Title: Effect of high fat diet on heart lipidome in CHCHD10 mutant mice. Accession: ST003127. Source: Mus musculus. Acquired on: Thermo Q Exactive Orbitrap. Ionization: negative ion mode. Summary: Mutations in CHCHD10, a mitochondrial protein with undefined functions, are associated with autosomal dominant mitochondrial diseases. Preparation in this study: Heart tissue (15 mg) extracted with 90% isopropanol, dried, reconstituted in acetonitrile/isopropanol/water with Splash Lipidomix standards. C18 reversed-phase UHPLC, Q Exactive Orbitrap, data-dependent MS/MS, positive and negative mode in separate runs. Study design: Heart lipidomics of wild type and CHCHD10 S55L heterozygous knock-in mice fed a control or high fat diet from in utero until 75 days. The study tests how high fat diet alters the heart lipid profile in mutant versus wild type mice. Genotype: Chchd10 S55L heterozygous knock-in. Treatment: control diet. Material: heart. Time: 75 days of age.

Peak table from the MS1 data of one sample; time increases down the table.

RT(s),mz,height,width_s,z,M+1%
1197,667.564,5.1e4,7,-,-
1197,910.592,5.0e4,6,-,-
1197,731.517,4.8e4,8,-,-
1198,722.550,3.1e5,8,1,32
1198,994.598,3.0e5,8,1,40
1198,918.583,1.2e5,13,-,-
1198,628.553,1.0e5,10,-,-
1198,888.604,5.5e4,8,-,-
1199,825.606,4.3e5,9,1,83
1199,811.530,1.6e5,16,-,-
1199,870.564,1.1e5,6,1,38
1199,1331.819,9.6e4,8,-,-
1199,663.433,4.8e4,7,-,-
1199,1594.189,4.2e4,7,-,-
1201,1590.183,1.8e5,7,1,89
1201,874.558,1.5e5,8,1,65
1201,1564.165,1.3e5,9,1,107
1201,1237.763,1.2e5,22,1,87
1201,612.514,9.9e4,8,-,-
1201,898.582,9.9e4,13,1,56
1201,645.542,6.1e4,7,-,-
1201,877.531,5.6e4,7,-,-
1202,622.542,4.8e5,9,1,49
1202,861.541,3.6e5,7,-,-
1202,766.573,1.9e5,13,1,41
1202,912.536,1.7e5,7,1,59
1202,796.546,9.0e4,6,-,-
1202,791.579,8.1e4,15,-,-
1202,906.518,6.7e4,5,-,-
1202,915.617,6.0e4,5,-,-
1202,819.536,4.9e4,9,-,-
1202,952.627,4.6e4,6,-,-
1202,1154.792,4.4e4,7,-,-
1202,963.492,4.2e4,6,-,-
1203,639.532,3.2e5,9,1,40
1203,786.526,3.2e5,9,1,49
1203,1559.183,2.2e5,12,1,59
1203,1199.793,1.8e5,9,1,76
1203,1216.782,1.5e5,7,1,101
1203,1554.128,1.4e5,8,1,72
